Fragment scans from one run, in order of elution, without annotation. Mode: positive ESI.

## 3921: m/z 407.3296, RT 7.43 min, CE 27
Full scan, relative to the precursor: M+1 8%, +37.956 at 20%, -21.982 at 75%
> 407.3299 46
> 361.3245 100
> 360.3206 6
> 163.1470 4
> 147.0754 8
> 130.0489 11
> 121.1005 5
> 109.1004 6
> 95.0850 7
> 81.0693 4

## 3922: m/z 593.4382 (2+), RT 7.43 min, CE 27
> 575.4642 7
> 279.2298 21
> 277.2147 8
> 221.1363 6
> 177.1108 12
> 173.5015 15
> 164.9194 100
> 142.9376 10
> 133.0851 25
> 89.0593 22

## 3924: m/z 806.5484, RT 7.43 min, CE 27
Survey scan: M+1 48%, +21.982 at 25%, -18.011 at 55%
> 806.5566 2
> 623.4988 8
> 601.5169 3
> 184.0721 100
> 146.9806 5
> 86.0960 6

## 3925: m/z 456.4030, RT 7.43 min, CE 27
> 456.4076 6
> 283.2613 83
> 255.2302 13
> 228.2307 17
> 218.2100 4
> 200.1996 100
> 102.0908 2
> 88.0753 2
> 85.0280 2

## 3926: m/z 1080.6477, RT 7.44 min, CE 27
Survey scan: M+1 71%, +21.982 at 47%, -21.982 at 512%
> 1080.6466 100
> 792.3887 26
> 511.2247 23
> 485.9221 23
> 369.1449 25
> 149.0896 20
> 148.8586 21
> 148.8474 54
> 148.8383 37
> 117.0860 21

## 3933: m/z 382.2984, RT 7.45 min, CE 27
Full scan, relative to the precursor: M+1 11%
> 382.2986 100
> 317.0555 8
> 296.7258 7
> 184.8649 7
> 144.1011 8
> 126.0904 13
> 118.9273 7
> 116.0696 34
> 112.1465 6
> 86.0595 6

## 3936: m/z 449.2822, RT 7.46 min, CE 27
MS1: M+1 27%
> 381.3239 2
> 381.2948 100
> 381.2661 3
> 329.2409 5
> 90.9762 42

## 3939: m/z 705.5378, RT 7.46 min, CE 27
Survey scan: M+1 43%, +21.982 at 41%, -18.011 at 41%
> 407.2886 14
> 261.2198 34
> 243.2084 13
> 147.0754 92
> 135.1158 10
> 130.0491 99
> 129.0651 100
> 102.0543 14
> 84.0439 22
> 83.0598 10

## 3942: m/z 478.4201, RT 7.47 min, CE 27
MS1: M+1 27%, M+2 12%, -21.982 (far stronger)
> 478.4203 100
> 337.2715 12
> 228.2305 16
> 216.9218 6
> 200.1996 91
> 148.8675 6
> 148.8589 6
> 148.8493 9
> 148.8396 12
> 148.8313 7

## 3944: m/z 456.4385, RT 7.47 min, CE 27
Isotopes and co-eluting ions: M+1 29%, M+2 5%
> 456.4382 100
> 283.2613 38
> 256.2619 1
> 255.2302 7
> 228.2307 9
> 218.2100 2
> 200.1996 45
> 102.0909 1
> 88.0753 1
> 85.0281 1

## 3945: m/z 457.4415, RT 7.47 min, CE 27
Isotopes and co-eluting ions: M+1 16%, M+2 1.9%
> 457.4413 100
> 284.2645 26
> 283.2612 14
> 256.2336 4
> 255.2301 3
> 229.2341 5
> 228.2307 4
> 201.2030 19
> 200.1996 26
> 85.0280 1

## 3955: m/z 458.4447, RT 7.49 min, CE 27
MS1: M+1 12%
> 458.4445 100
> 285.2676 16
> 284.2643 16
> 283.2614 6
> 257.2364 4
> 256.2328 3
> 229.2344 4
> 202.2061 6
> 201.2030 18
> 200.1996 14

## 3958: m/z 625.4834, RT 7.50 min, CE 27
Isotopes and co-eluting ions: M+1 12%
> 280.2337 66
> 279.2315 80
> 226.9510 68
> 173.1320 48
> 148.8540 41
> 148.8429 58
> 148.8328 43
> 109.1006 51
> 95.0852 100
> 81.0694 90

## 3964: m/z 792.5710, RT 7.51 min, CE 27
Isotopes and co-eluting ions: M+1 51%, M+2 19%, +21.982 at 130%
> 185.0756 3
> 184.0722 100
> 86.0961 4

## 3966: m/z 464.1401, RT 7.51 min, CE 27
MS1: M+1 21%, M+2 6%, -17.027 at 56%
> 431.0836 19
> 361.0234 100
> 360.0262 16
> 359.0263 19
> 344.9918 4
> 343.0128 18
> 167.0543 9
> 151.0403 3
> 149.0441 11
> 91.0569 13

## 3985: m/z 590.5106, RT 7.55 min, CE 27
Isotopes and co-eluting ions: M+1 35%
> 590.5107 100
> 534.4490 1
> 330.3345 1
> 312.3240 41
> 305.2091 2
> 219.1730 11
> 87.0435 1

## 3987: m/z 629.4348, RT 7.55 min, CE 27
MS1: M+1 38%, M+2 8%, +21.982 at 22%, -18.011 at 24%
> 629.4340 100
> 356.0680 28
> 355.0670 14
> 335.2167 24
> 317.2072 15
> 263.1237 54
> 247.1288 98
> 221.1137 13
> 133.0849 35
> 89.0591 35

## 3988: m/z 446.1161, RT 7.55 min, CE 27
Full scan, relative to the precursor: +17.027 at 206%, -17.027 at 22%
> 360.0262 100
> 359.0260 29
> 343.9949 8
> 342.0147 18
> 325.9841 9
> 167.0545 14
> 165.0897 9
> 150.0431 9
> 149.0440 21
> 91.0569 30

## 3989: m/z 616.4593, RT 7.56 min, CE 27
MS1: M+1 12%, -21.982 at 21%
> 616.4592 100
> 598.4505 5
> 338.2367 8
> 337.2321 6
> 336.2194 3
> 320.2260 7
> 319.2217 7
> 177.1106 2
> 133.0851 3
> 89.0590 5

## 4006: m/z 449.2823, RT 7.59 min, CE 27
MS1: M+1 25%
> 403.3553 4
> 381.2948 100
> 363.0191 5
> 148.8549 5
> 148.8451 9
> 148.8344 4
> 148.8242 4
> 133.0846 4
> 112.0010 3
> 90.9762 41

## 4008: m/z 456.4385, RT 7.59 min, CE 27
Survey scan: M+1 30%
> 456.4379 100
> 283.2611 37
> 256.2620 1
> 255.2301 8
> 228.2306 9
> 218.2100 2
> 200.1996 43
> 88.0752 1
> 85.0280 2

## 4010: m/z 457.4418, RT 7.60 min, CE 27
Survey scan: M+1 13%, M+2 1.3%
> 457.4413 100
> 284.2646 23
> 283.2611 14
> 256.2336 5
> 255.2300 4
> 229.2341 4
> 228.2307 5
> 201.2030 18
> 200.1996 24
> 85.0280 1

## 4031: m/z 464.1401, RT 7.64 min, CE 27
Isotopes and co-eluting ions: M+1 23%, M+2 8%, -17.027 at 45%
> 431.0836 20
> 361.0234 100
> 360.0263 19
> 359.0260 19
> 343.0132 19
> 341.0149 3
> 167.0545 10
> 151.0406 3
> 149.0439 10
> 91.0569 13

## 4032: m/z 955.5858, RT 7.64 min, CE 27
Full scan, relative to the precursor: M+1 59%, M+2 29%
> 955.5836 100
> 681.1848 2
> 406.1429 3
> 396.4150 2
> 105.8651 2

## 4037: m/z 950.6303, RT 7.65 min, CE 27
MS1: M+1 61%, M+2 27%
> 469.2176 4
> 415.1719 3
> 406.4759 3
> 337.2712 2
> 274.9669 2
> 259.1674 100
> 203.1051 3

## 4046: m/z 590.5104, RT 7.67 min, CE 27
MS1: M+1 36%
> 590.5104 100
> 534.4473 1
> 440.6512 1
> 405.4461 1
> 330.3334 1
> 312.3452 2
> 312.3239 45
> 305.2087 3
> 219.1729 13
> 87.0434 2

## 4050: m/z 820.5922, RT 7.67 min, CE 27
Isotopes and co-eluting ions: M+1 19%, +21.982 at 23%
> 820.5948 3
> 761.4683 3
> 637.4764 17
> 186.0766 7
> 185.0756 21
> 184.0721 100
> 124.9991 2
> 86.0958 4

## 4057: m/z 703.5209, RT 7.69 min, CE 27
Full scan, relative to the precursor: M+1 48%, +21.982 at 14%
> 277.2142 41
> 259.2038 44
> 241.1934 12
> 147.0755 78
> 135.1160 19
> 130.0491 77
> 129.0651 100
> 102.0545 19
> 101.0704 13
> 84.0440 31

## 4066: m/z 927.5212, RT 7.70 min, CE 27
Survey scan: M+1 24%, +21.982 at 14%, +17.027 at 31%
> 795.5612 4
> 408.6526 5
> 339.2777 54
> 338.2747 100
> 337.2714 86
> 109.1005 4
> 97.1005 5
> 95.0850 10
> 83.0849 6
> 81.0693 10

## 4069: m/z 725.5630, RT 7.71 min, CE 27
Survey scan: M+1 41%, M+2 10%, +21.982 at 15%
> 408.2709 23
> 407.2872 32
> 296.2565 44
> 279.2299 90
> 261.2196 37
> 147.0755 73
> 130.0491 59
> 129.0650 100
> 102.0542 20
> 84.0439 24

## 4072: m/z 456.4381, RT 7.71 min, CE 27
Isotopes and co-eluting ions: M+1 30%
> 456.4380 100
> 283.2612 38
> 255.2301 7
> 228.2307 10
> 218.2099 2
> 200.1996 46
> 102.0907 1
> 85.0281 2

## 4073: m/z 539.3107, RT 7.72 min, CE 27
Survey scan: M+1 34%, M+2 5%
> 142.9377 100

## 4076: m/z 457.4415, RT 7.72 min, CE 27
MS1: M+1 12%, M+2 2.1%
> 457.4413 100
> 284.2646 25
> 283.2611 15
> 256.2334 4
> 255.2302 3
> 229.2342 5
> 228.2306 5
> 218.2101 1
> 201.2030 22
> 200.1996 25

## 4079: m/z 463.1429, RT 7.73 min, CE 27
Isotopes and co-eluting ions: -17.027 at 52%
> 430.0862 20
> 360.0262 100
> 359.0259 35
> 343.9955 3
> 342.0157 16
> 341.0156 6
> 225.0415 3
> 167.0542 10
> 149.0439 10
> 91.0569 11

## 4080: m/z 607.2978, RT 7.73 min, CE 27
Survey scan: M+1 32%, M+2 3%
> 164.9194 100
> 142.9377 14

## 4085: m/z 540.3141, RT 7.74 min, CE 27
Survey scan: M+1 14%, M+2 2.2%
> 340.3188 5
> 327.1992 3
> 177.1108 2
> 143.9368 3
> 142.9377 100
> 133.0851 7
> 89.0593 6

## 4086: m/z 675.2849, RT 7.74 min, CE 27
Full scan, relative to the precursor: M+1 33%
> 551.3043 4
> 539.3115 3
> 232.9063 73
> 164.9194 100
> 148.8485 2
> 148.8368 2
> 142.9377 22

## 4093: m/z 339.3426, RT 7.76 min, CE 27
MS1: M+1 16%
> 339.3431 51
> 149.1313 42
> 135.1159 48
> 123.1159 45
> 121.1002 58
> 109.1004 60
> 97.1005 54
> 95.0851 100
> 83.0849 51
> 81.0695 69

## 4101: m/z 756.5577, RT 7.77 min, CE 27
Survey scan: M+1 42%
> 597.4832 51
> 279.2300 100
> 277.2158 15
> 261.2202 24
> 189.1110 12
> 184.0721 52
> 135.1163 10
> 121.1007 11
> 109.1008 9
> 95.0852 13

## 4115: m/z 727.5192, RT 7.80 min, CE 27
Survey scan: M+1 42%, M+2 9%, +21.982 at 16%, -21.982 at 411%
> 727.5186 100
> 710.4938 5
> 709.5099 2
> 580.4659 4
> 447.2803 9
> 445.2644 2
> 429.2686 3
> 417.7580 1
> 406.1726 1
> 129.0649 2

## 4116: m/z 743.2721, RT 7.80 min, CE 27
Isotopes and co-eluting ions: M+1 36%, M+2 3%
> 407.7693 3
> 300.8939 11
> 292.8300 2
> 232.9063 100
> 222.9389 2
> 164.9195 80
> 142.9377 8
> 122.9734 2
> 119.1259 3
> 107.9523 3

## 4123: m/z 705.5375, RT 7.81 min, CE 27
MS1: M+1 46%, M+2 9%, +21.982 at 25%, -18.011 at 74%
> 390.2614 12
> 296.2563 12
> 279.2299 30
> 261.2195 40
> 243.2093 16
> 147.0755 100
> 130.0491 91
> 129.0651 97
> 101.0704 13
> 84.0440 19

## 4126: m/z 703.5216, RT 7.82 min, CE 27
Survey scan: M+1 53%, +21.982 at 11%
> 703.5171 20
> 277.2147 51
> 259.2044 40
> 184.0720 21
> 147.0755 80
> 130.0492 92
> 129.0651 100
> 101.0703 18
> 89.0591 22
> 84.0440 30

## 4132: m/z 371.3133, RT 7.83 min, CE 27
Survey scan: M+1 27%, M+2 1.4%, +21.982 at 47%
> 147.0643 52
> 129.0539 100
> 111.0435 80
> 101.0592 46
> 83.0487 4

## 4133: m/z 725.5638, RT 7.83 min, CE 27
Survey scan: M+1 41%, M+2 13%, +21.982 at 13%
> 425.2995 19
> 408.2706 18
> 407.2879 21
> 296.2566 29
> 279.2298 100
> 261.2199 29
> 147.0756 64
> 130.0493 52
> 129.0650 95
> 84.0439 24

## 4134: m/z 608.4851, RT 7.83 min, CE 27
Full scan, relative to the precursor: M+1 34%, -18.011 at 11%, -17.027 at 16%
> 293.2091 4
> 279.2299 9
> 277.2145 7
> 275.1988 8
> 195.1367 4
> 189.1110 3
> 164.9194 100
> 142.9377 15
> 95.0850 5
> 81.0695 5

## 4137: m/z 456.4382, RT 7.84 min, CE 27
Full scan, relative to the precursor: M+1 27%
> 456.4379 100
> 283.2611 37
> 255.2300 8
> 228.2306 11
> 218.2100 2
> 200.1995 45
> 102.0906 1
> 85.0280 2

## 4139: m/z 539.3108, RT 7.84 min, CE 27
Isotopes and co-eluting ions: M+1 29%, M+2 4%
> 142.9377 100

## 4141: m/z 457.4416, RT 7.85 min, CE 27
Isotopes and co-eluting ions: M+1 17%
> 457.4413 100
> 284.2646 24
> 283.2611 13
> 256.2337 6
> 255.2301 3
> 229.2339 4
> 228.2307 4
> 218.2100 2
> 201.2030 22
> 200.1996 27

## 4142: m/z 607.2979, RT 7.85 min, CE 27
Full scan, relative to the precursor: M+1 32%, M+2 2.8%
> 164.9194 100
> 142.9376 15

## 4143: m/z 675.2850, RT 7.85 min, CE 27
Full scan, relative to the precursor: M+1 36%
> 551.3044 3
> 539.3120 3
> 232.9063 70
> 164.9194 100
> 142.9377 21

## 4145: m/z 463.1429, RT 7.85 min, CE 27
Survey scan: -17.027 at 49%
> 430.0863 19
> 360.0263 100
> 359.0260 32
> 343.9942 3
> 342.0162 18
> 341.0154 7
> 225.0409 4
> 167.0543 10
> 149.0439 11
> 91.0569 12

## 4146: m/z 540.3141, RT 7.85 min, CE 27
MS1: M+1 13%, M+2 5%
> 479.2846 3
> 340.3184 8
> 327.1994 5
> 177.1108 2
> 143.9369 3
> 142.9376 100
> 133.0851 12
> 89.0592 8

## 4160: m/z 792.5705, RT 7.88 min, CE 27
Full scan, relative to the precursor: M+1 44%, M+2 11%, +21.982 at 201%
> 792.5676 4
> 184.0721 100
> 86.0960 2

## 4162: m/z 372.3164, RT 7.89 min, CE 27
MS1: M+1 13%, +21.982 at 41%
> 148.0676 20
> 147.0643 53
> 130.0572 36
> 129.0539 100
> 116.0703 4
> 112.0468 33
> 111.0435 75
> 102.0627 12
> 101.0591 54
> 83.0487 4

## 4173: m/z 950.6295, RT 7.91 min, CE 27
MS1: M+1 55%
> 259.1674 100
> 203.1055 4

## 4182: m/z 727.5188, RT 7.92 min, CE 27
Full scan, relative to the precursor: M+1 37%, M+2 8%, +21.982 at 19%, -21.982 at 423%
> 727.5185 100
> 710.4950 6
> 709.5068 5
> 580.4653 3
> 447.2799 6
> 445.2631 2
> 429.2703 2
> 148.8506 2
> 148.8396 3
> 148.8304 2

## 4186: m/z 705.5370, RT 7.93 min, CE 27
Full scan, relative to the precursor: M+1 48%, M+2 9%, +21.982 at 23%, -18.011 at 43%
> 407.2871 17
> 296.2564 19
> 279.2300 50
> 261.2195 39
> 243.2091 15
> 147.0755 90
> 130.0491 94
> 129.0651 100
> 102.0544 16
> 84.0440 26

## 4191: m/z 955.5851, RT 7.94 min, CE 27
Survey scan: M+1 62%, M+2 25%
> 955.5845 100
> 917.3467 2
> 806.4107 2
> 677.4008 2
> 636.4612 3
> 408.8026 2
> 198.1378 2
> 172.8286 2
> 114.0912 2
> 103.8552 2

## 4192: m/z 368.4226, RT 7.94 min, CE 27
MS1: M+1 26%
> 368.4225 100
> 173.4998 3

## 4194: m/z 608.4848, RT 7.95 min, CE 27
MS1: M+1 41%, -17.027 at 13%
> 293.2091 18
> 279.2302 12
> 277.2145 15
> 275.1989 9
> 164.9194 100
> 161.1313 8
> 151.1107 7
> 142.9375 13
> 95.0850 10
> 81.0695 7

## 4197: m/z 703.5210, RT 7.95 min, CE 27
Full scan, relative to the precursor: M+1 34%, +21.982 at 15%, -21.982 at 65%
> 703.5198 91
> 277.2143 70
> 259.2039 34
> 184.0721 63
> 147.0753 96
> 133.0848 33
> 130.0490 73
> 129.0651 100
> 89.0590 27
> 84.0438 24

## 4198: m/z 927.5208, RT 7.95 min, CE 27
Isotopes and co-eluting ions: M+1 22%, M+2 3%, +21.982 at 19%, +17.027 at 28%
> 596.1912 6
> 339.2778 36
> 338.2747 100
> 337.2715 93
> 259.8189 6
> 148.8597 7
> 148.8472 10
> 148.8374 8
> 148.8271 8
> 95.0849 11

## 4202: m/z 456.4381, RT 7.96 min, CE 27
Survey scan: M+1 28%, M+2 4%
> 456.4379 100
> 283.2612 38
> 256.2611 1
> 255.2300 7
> 228.2307 10
> 218.2099 1
> 200.1995 43
> 102.0907 1
> 85.0279 3

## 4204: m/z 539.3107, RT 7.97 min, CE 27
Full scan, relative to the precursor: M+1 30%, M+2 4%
> 142.9377 100

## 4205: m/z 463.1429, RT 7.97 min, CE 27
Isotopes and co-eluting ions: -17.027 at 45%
> 430.0865 21
> 360.0262 100
> 359.0258 36
> 342.0157 21
> 341.0152 8
> 168.0533 4
> 167.0544 9
> 150.0428 4
> 149.0440 9
> 91.0569 12

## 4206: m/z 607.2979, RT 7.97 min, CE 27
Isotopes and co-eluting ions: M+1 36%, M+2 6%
> 539.3124 2
> 164.9194 100
> 142.9376 14

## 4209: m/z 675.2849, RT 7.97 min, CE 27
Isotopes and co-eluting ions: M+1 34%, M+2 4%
> 551.3027 3
> 539.3088 2
> 232.9063 69
> 164.9194 100
> 142.9377 19

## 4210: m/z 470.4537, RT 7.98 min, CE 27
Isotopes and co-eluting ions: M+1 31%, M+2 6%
> 470.4534 100
> 297.2768 11
> 283.2611 21
> 269.2458 4
> 242.2462 3
> 241.2143 3
> 228.2305 4
> 214.2150 24
> 200.1995 14
> 85.0280 2

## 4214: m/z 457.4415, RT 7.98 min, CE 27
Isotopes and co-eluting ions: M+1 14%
> 457.4412 100
> 284.2646 22
> 283.2612 13
> 256.2333 3
> 255.2296 3
> 229.2339 2
> 228.2301 4
> 201.2027 15
> 200.1994 24
> 148.8481 3

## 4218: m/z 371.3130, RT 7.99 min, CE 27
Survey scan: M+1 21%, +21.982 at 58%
> 147.0642 53
> 129.0538 100
> 111.0435 87
> 101.0591 47
> 83.0488 5

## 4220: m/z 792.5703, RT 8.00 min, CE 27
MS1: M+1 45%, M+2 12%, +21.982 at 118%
> 792.5705 5
> 184.0721 100
> 86.0959 3

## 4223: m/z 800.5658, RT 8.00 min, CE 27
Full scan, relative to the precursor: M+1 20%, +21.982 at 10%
> 782.5579 3
> 186.0764 8
> 185.0757 23
> 184.0721 100
> 86.0960 3

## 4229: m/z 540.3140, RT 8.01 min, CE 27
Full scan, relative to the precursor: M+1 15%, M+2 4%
> 479.2853 2
> 340.3181 7
> 339.2870 3
> 327.1989 8
> 177.1107 4
> 143.9368 3
> 142.9376 100
> 133.0851 14
> 89.0593 10

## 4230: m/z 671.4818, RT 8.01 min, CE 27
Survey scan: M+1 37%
> 671.4811 100
> 393.2594 3
> 337.2320 16
> 335.2162 4
> 197.1227 1
> 184.0720 18
> 148.8608 1
> 148.8505 2
> 148.8401 3
> 148.8289 2

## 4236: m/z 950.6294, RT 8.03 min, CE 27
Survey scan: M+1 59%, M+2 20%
> 259.1674 100
> 203.1050 4

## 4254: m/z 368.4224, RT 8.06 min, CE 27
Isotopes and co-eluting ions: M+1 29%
> 368.4224 100
> 173.5043 1

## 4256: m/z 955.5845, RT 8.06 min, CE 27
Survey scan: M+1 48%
> 955.5823 100
> 770.2479 6
> 757.8874 5
> 743.5939 5
> 672.7569 5
> 543.7920 5
> 433.1104 5
> 406.2754 5
> 406.2372 6
> 112.9153 4

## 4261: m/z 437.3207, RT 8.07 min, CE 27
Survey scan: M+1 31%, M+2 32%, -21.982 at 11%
> 437.3206 100
> 427.6844 2
> 406.4030 2
> 406.0994 2
> 377.3866 19
> 230.0241 2
> 155.0146 2
> 150.0253 2
> 149.0221 7
> 84.0805 9

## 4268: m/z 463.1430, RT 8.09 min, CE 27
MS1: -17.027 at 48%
> 430.0865 19
> 360.0263 100
> 359.0260 32
> 343.9956 4
> 342.0158 19
> 341.0154 6
> 168.0533 3
> 167.0544 10
> 149.0439 8
> 91.0569 13

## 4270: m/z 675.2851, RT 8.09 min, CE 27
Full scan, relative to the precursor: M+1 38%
> 666.1644 2
> 539.3114 5
> 407.8370 2
> 232.9064 68
> 201.2258 2
> 190.8531 2
> 184.0722 3
> 164.9194 100
> 142.9376 23

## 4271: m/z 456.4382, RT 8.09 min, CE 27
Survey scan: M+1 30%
> 456.4378 100
> 283.2612 37
> 255.2304 6
> 233.1518 2
> 228.2304 7
> 218.2097 2
> 200.1996 45
> 102.0908 1
> 88.0752 2
> 85.0281 4

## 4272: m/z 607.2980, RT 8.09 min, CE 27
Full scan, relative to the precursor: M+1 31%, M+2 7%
> 164.9195 100
> 142.9377 15

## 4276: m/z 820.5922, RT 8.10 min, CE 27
> 820.6022 3
> 761.4681 18
> 637.4756 78
> 619.4667 3
> 186.0766 6
> 185.0757 17
> 184.0721 100
> 146.9807 6
> 89.0593 4
> 86.0960 10

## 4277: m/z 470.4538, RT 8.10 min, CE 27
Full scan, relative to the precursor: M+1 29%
> 470.4534 100
> 297.2768 20
> 283.2610 14
> 256.2614 4
> 255.2299 3
> 242.2460 5
> 241.2140 3
> 214.2152 18
> 200.1996 18
> 186.1836 4

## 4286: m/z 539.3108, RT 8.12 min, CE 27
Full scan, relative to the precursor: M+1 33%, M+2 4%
> 142.9377 100

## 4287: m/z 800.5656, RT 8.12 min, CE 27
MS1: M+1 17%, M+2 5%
> 782.5571 3
> 186.0766 6
> 185.0756 20
> 184.0721 100
> 86.0959 3

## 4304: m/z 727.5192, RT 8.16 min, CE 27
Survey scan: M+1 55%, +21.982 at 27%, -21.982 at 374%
> 727.5182 100
> 710.4929 6
> 709.5080 6
> 580.4689 3
> 447.2787 10
> 429.2700 6
> 413.7819 2
> 409.1644 3
> 409.1365 3
> 294.8756 2

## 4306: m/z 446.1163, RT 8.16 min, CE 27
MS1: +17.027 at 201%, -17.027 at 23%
> 360.0263 100
> 359.0260 33
> 343.9961 6
> 342.0153 17
> 325.9846 10
> 225.0408 7
> 167.0544 20
> 149.0439 19
> 91.0569 26
> 89.0591 6

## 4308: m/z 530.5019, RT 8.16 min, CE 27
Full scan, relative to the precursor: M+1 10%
> 530.5015 100
> 468.4656 2
> 302.2941 6
> 301.2913 8
> 300.2878 5
> 273.2599 2
> 257.2362 4
> 256.2329 8
> 255.2298 4
> 133.1000 2

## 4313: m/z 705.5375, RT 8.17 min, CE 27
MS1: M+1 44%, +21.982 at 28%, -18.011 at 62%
> 357.1981 14
> 296.2558 15
> 279.2299 28
> 261.2194 40
> 243.2090 17
> 147.0755 100
> 130.0491 75
> 129.0651 91
> 101.0704 13
> 84.0440 19

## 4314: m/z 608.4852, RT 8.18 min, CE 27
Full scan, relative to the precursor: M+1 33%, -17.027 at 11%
> 293.2091 36
> 279.2299 16
> 277.2141 39
> 275.1984 19
> 189.1108 16
> 164.9194 100
> 125.0954 16
> 109.1006 11
> 95.0852 17
> 81.0695 14

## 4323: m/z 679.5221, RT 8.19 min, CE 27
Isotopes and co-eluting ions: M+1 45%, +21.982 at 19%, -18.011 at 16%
> 277.2140 22
> 268.2253 22
> 251.1989 36
> 233.1887 27
> 215.1782 22
> 147.0754 75
> 130.0491 100
> 129.0650 96
> 102.0542 23
> 84.0440 34

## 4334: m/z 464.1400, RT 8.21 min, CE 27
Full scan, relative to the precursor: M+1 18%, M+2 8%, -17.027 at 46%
> 431.0838 19
> 361.0234 100
> 360.0263 17
> 359.0258 19
> 343.0131 17
> 341.0150 4
> 225.0412 3
> 167.0542 7
> 149.0440 10
> 91.0570 12

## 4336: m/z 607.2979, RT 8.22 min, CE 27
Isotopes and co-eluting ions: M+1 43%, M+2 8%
> 164.9194 100
> 142.9377 14

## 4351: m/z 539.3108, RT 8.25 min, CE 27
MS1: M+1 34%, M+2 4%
> 142.9377 100

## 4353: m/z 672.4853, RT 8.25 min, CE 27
> 672.4850 100
> 392.2463 3
> 391.2424 5
> 336.2198 8
> 335.2172 8
> 227.1259 3
> 184.0721 2
> 177.1107 4
> 133.0851 9
> 89.0593 10

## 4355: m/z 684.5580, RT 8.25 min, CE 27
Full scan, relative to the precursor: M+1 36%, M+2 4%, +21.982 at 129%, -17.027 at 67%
> 406.4711 11
> 384.6807 9
> 339.2876 14
> 271.7553 9
> 184.0723 45
> 177.1112 21
> 133.0852 79
> 117.0905 9
> 89.0593 100
> 85.1007 15

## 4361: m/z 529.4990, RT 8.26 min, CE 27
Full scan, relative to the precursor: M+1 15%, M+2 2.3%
> 529.4985 100
> 467.4620 3
> 301.2911 7
> 300.2877 5
> 284.2646 4
> 283.2611 4
> 273.2599 5
> 272.2564 4
> 256.2335 6
> 255.2302 6

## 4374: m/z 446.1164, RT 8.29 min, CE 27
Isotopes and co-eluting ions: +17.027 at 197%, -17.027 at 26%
> 360.0264 100
> 359.0260 32
> 343.9962 6
> 342.0161 18
> 341.0158 6
> 325.9855 6
> 225.0412 10
> 167.0545 18
> 149.0439 16
> 91.0570 24

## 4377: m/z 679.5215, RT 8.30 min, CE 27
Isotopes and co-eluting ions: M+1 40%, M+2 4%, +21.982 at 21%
> 294.2406 13
> 277.2143 42
> 259.2040 38
> 147.0755 82
> 135.1161 16
> 130.0491 76
> 129.0651 100
> 102.0544 15
> 101.0704 13
> 84.0440 32

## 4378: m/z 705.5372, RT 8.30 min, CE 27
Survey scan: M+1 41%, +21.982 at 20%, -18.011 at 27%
> 637.4395 14
> 277.2145 31
> 261.2195 14
> 259.2039 28
> 147.0755 93
> 135.1162 14
> 130.0491 86
> 129.0652 100
> 102.0544 16
> 84.0440 24

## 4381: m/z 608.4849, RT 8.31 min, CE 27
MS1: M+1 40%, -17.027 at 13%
> 293.2087 44
> 279.2302 26
> 277.2144 47
> 275.1985 26
> 164.9194 100
> 151.1108 15
> 142.9376 16
> 125.0954 18
> 95.0851 25
> 81.0694 21

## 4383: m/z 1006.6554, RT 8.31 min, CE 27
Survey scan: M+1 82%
> 653.2568 51
> 635.2439 93
> 599.3177 60
> 543.2545 63
> 525.2455 51
> 487.1927 100
> 469.1837 50
> 415.1716 66
> 377.1939 72
> 321.1308 83

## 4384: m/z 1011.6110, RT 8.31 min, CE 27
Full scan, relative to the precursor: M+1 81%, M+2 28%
> 1011.6090 100
> 888.5654 7
> 802.3904 7
> 723.8484 7
> 586.0939 7
> 408.0819 11
> 408.0517 12
> 395.4047 7
> 269.9732 7
> 78.0841 7

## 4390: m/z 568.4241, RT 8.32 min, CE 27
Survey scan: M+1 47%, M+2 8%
> 476.3629 57
> 338.2585 61
> 209.1309 77
> 175.1469 83
> 157.1001 74
> 148.8529 58
> 148.8418 63
> 145.1003 90
> 133.1004 56
> 119.0847 100

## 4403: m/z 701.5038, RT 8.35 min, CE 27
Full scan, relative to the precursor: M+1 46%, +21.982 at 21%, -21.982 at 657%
> 701.5035 100
> 684.4780 5
> 683.4973 2
> 555.4330 2
> 554.4525 3
> 445.2645 5
> 407.1709 2
> 184.0720 7
> 77.9461 3
> 77.9439 4

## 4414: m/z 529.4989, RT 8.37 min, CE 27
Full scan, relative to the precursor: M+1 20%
> 529.4985 100
> 301.2911 5
> 300.2871 4
> 284.2645 4
> 283.2614 3
> 273.2603 5
> 272.2564 3
> 256.2332 4
> 255.2304 4
> 200.1993 2

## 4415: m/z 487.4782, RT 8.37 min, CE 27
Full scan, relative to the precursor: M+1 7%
> 487.4787 100
> 259.2712 6
> 258.2684 13
> 258.2391 6
> 257.2651 16
> 257.2365 12
> 256.2614 6
> 256.2336 10
> 255.2301 4
> 221.0794 1

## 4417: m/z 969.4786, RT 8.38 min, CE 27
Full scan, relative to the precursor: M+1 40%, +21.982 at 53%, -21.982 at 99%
> 633.2141 70
> 615.2031 28
> 553.2461 13
> 520.2540 11
> 479.2118 18
> 461.2012 23
> 337.2715 100
> 296.9491 33
> 278.9389 64
> 198.9733 19

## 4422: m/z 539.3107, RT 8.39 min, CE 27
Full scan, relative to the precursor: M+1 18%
> 148.8445 3
> 142.9377 100

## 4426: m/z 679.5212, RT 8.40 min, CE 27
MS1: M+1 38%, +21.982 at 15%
> 294.2408 14
> 277.2144 48
> 259.2039 42
> 241.1936 15
> 147.0755 81
> 135.1160 15
> 130.0491 74
> 129.0651 100
> 102.0544 18
> 84.0440 30

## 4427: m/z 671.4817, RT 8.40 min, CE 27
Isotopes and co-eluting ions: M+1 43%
> 671.4813 100
> 571.3951 1
> 391.2434 5
> 375.2481 5
> 337.2710 1
> 335.2389 1
> 335.2170 10
> 333.2010 1
> 319.2221 6
> 184.0722 4

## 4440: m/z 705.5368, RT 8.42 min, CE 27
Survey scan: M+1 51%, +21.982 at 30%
> 637.4382 18
> 277.2143 44
> 259.2039 46
> 147.0755 94
> 135.1161 16
> 130.0491 83
> 129.0651 100
> 102.0544 16
> 101.0704 16
> 84.0440 31

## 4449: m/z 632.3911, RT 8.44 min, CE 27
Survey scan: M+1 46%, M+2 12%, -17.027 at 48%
> 319.1881 5
> 171.1005 2
> 155.1057 2
> 153.0900 5
> 149.0951 5
> 147.0795 20
> 133.1004 100
> 91.0538 5

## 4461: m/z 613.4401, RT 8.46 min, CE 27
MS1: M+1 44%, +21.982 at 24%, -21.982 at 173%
> 613.4389 100
> 357.1987 54
> 339.1882 14
> 333.2012 22
> 296.2282 11
> 295.2247 12
> 280.2333 14
> 279.2303 14
> 278.2176 20
> 277.2143 19

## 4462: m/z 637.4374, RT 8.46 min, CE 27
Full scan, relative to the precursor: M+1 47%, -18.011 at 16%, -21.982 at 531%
> 637.4373 68
> 357.1988 100
> 355.1836 6
> 343.2197 3
> 339.1885 8
> 335.2171 2
> 325.2092 17
> 257.1107 21
> 217.0797 24

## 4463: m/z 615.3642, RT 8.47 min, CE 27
> 597.4451 7
> 335.2170 100
> 333.2016 8
> 321.2381 3
> 317.2066 5
> 303.2274 4
> 235.1289 12
> 195.0979 20
> 147.0796 7
> 133.1004 41

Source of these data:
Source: Helicoverpa armigera
Mass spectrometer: Thermo Fusion Tribrid Orbitrap
Time: mid response (12-24 h)
Treatment: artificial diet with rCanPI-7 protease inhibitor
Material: whole larvae
Method: positive mode
Medium: artificial diet
This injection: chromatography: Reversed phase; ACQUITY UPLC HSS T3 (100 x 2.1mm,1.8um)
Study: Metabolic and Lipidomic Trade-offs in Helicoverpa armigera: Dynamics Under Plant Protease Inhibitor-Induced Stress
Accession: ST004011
